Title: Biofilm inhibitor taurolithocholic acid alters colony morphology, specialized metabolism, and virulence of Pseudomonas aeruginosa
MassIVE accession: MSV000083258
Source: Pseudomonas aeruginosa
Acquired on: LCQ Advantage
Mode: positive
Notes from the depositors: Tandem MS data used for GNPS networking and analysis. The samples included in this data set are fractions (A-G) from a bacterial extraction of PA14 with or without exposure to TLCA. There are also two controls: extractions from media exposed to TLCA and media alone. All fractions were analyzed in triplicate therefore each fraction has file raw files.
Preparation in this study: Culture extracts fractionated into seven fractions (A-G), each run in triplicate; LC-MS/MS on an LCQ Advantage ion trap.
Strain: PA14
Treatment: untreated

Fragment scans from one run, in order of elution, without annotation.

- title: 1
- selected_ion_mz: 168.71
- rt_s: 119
168.75:0.07
150.64:1.00
132.93:0.11
122.52:0.14
106.80:0.28
97.35:0.06
94.95:0.16
//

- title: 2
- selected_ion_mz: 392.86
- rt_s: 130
279.67:1.00
278.61:0.26
277.32:0.04
261.32:0.15
260.22:0.13
259.40:0.05
167.61:0.16
166.64:0.38
150.96:0.08
149.88:0.32
148.81:0.57
113.61:0.04
//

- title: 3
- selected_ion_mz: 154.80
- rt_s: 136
136.59:1.00
134.61:0.17
132.94:0.08
126.59:0.24
122.48:0.13
110.77:0.24
108.79:0.13
94.71:0.06
80.65:0.27
//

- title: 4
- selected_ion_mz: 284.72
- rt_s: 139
284.78:1.00
269.84:0.34
267.69:0.11
266.78:0.67
265.41:0.42
258.99:0.22
256.89:0.57
255.30:0.75
252.77:0.57
242.93:0.15
239.33:0.26
238.50:0.38
227.57:0.75
196.70:0.32
134.36:0.21
//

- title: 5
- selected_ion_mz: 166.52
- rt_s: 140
166.75:0.22
152.57:0.25
148.73:1.00
138.59:0.14
134.66:0.17
133.37:0.09
124.86:0.06
119.75:0.31
104.82:0.08
85.77:0.12
//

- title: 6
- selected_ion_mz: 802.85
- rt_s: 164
785.29:1.00
775.35:0.59
746.95:0.15
730.46:0.47
712.07:0.53
//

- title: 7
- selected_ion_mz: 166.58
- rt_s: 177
166.53:0.27
152.46:0.48
151.64:0.18
148.76:1.00
147.18:0.13
138.70:0.25
134.60:0.30
132.68:0.09
130.50:0.06
119.92:0.45
115.84:0.09
104.83:0.72
//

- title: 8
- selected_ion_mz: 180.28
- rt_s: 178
167.22:0.07
165.27:0.11
162.69:1.00
150.90:0.04
149.28:0.22
148.62:0.10
147.71:0.08
122.78:0.44
104.50:0.11
//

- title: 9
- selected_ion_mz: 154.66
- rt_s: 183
154.97:0.13
140.45:0.48
136.76:0.59
127.51:0.54
126.79:0.09
124.54:0.35
122.65:1.00
108.63:0.29
98.87:0.06
94.61:0.06
92.74:0.28
81.14:0.10
//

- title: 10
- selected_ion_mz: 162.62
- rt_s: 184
162.78:1.00
150.57:0.03
148.37:0.21
147.57:0.12
144.59:0.37
134.80:0.04
133.92:0.03
131.55:0.04
130.57:0.19
129.56:0.04
123.37:0.04
119.73:0.02
118.60:0.05
117.12:0.23
106.60:0.38
88.49:0.10
//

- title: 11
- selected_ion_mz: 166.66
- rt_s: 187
166.84:0.34
152.41:1.00
151.20:0.22
150.32:0.14
149.47:0.04
148.66:0.76
142.84:0.11
138.50:0.10
137.49:0.04
136.81:0.23
135.48:0.06
134.60:0.35
133.94:0.16
124.82:0.20
122.53:0.32
120.75:0.14
119.89:0.28
108.56:0.11
106.76:0.15
104.58:0.25
94.73:0.08
//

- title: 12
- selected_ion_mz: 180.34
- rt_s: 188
180.57:0.11
165.40:0.12
162.59:1.00
161.27:0.08
152.71:0.11
149.39:0.09
148.60:0.13
135.49:0.23
105.03:0.22
//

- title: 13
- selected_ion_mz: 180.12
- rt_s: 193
179.95:0.17
166.41:0.33
162.64:1.00
161.64:0.05
149.20:0.16
117.70:0.05
106.36:0.09
//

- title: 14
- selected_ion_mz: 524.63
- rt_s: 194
524.83:0.26
516.30:0.31
506.75:0.23
506.13:0.29
500.24:0.30
481.71:0.09
477.48:0.16
475.70:0.44
411.34:1.00
395.20:0.12
291.45:0.12
//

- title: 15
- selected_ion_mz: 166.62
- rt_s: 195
166.69:0.49
152.62:0.98
151.45:0.29
148.59:1.00
134.58:0.39
133.50:0.23
132.80:0.06
124.61:0.16
120.12:0.42
116.63:0.09
112.66:0.04
104.59:0.24
//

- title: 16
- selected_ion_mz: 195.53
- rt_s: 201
195.72:0.41
182.42:0.12
181.50:0.73
180.09:0.18
178.68:0.16
177.74:0.22
176.68:0.34
163.65:1.00
162.81:0.52
161.39:0.04
149.70:0.12
140.81:0.17
132.50:0.22
97.42:0.08
88.67:0.17
//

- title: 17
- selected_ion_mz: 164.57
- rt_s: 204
164.76:0.22
150.45:0.33
149.53:0.36
146.54:0.24
144.76:0.06
138.68:0.06
133.55:0.43
132.61:1.00
131.65:0.49
124.56:0.10
120.81:0.09
117.35:0.11
112.52:0.07
106.68:0.24
88.86:0.06
//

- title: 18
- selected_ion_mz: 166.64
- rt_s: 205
166.68:0.34
152.60:1.00
151.65:0.12
149.89:0.17
148.77:0.82
139.03:0.15
136.62:0.28
134.43:0.44
133.44:0.05
124.63:0.12
122.22:0.10
120.84:0.11
119.94:0.08
106.74:0.07
104.79:0.39
//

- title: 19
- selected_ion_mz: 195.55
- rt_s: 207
195.71:0.28
181.22:0.27
180.22:1.00
178.37:0.06
176.67:0.47
166.65:0.06
163.68:0.60
162.62:0.62
161.71:0.18
132.83:0.17
130.67:0.06
110.75:0.04
88.65:0.05
//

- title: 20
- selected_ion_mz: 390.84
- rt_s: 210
278.63:0.81
277.81:0.04
260.40:0.22
166.65:0.48
148.84:1.00
//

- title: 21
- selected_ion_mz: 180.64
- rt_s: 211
180.74:0.34
166.53:0.07
165.40:0.05
163.73:0.09
162.76:1.00
149.36:0.06
148.66:0.51
147.84:0.18
138.69:0.12
124.69:0.05
122.68:0.08
120.84:0.08
105.84:0.22
104.72:0.08
87.73:0.10
//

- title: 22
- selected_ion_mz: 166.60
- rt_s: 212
166.79:0.55
156.60:0.04
152.50:1.00
151.14:0.13
149.04:0.55
138.51:0.08
135.35:0.05
134.61:0.10
133.71:0.32
130.61:0.08
122.64:0.04
119.73:0.16
104.75:0.21
94.83:0.13
92.60:0.04
80.58:0.08
//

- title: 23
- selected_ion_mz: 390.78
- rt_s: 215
278.70:0.69
278.08:0.08
260.31:0.17
166.64:0.52
148.85:1.00
//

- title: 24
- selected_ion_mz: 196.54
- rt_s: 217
181.27:0.33
178.76:0.18
163.57:1.00
121.15:0.04
//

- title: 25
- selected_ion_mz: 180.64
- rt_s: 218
180.79:0.60
166.59:0.15
165.50:0.34
162.54:1.00
154.32:0.09
152.33:0.11
148.75:0.50
135.32:0.05
134.58:0.15
122.83:0.23
105.75:0.10
104.50:0.12
98.67:0.08
//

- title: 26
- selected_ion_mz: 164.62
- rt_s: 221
162.64:0.24
150.59:0.62
149.60:0.14
136.49:0.08
133.62:0.56
132.71:1.00
131.61:0.16
120.55:0.32
119.30:0.04
117.45:0.50
106.75:0.16
103.78:0.07
//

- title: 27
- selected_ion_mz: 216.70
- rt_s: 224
216.96:0.22
202.62:0.05
201.66:0.15
200.36:0.05
199.60:0.08
198.89:1.00
198.18:0.43
197.29:0.09
185.66:0.20
184.57:0.34
171.44:0.10
154.55:0.09
149.01:0.15
128.81:0.09
112.36:0.06
90.87:0.17
//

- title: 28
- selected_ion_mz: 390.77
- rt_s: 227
278.61:0.76
260.38:0.14
166.64:0.60
148.86:1.00
//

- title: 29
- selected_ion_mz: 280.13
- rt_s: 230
280.02:0.28
265.37:0.30
262.96:0.22
261.82:0.48
252.50:0.40
220.53:0.88
204.38:1.00
174.70:0.20
166.47:0.32
164.98:0.29
//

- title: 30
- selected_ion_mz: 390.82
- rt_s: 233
278.66:0.65
278.03:0.07
260.38:0.19
166.67:0.43
148.82:1.00
//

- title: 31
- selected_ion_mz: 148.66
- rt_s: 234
148.82:0.73
134.27:0.57
129.76:0.12
124.14:0.10
120.70:0.14
116.50:1.00
90.54:0.06
72.89:0.09
//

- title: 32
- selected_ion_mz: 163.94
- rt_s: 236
163.67:0.94
149.55:1.00
146.77:0.18
135.06:0.06
133.51:0.56
131.61:0.29
130.62:0.09
129.13:0.05
121.56:0.08
120.55:0.06
119.57:0.09
116.65:0.21
106.41:0.25
104.39:0.19
100.60:0.05
89.50:0.08
//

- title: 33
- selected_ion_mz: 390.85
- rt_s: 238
278.61:0.77
260.49:0.07
259.88:0.07
166.64:0.54
148.89:1.00
112.52:0.05
//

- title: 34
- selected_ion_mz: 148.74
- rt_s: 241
148.78:0.41
134.49:0.43
130.34:0.13
120.75:0.08
116.45:1.00
88.88:0.05
72.83:0.10
//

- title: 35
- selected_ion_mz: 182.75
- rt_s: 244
182.77:0.13
154.63:1.00
126.63:0.12
//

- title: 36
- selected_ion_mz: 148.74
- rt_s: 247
148.82:0.70
138.64:0.07
134.47:0.55
133.41:0.05
130.77:0.05
129.70:0.10
120.78:0.04
117.21:0.05
116.58:1.00
115.70:0.13
84.76:0.07
//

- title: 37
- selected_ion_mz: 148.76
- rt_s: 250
148.77:0.54
136.73:0.05
134.33:0.51
132.55:0.05
130.70:0.13
129.66:0.10
120.76:0.10
116.46:1.00
45.12:0.06
//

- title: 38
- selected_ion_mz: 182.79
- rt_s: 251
182.72:0.23
154.67:1.00
126.62:0.11
//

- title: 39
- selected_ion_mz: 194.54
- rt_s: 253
194.69:0.17
179.48:0.54
176.41:0.08
166.89:0.11
162.35:0.24
161.43:1.00
148.41:0.15
118.67:0.12
98.42:0.05
71.72:0.07
//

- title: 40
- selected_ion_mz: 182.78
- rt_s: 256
182.70:0.15
154.64:1.00
126.60:0.11
//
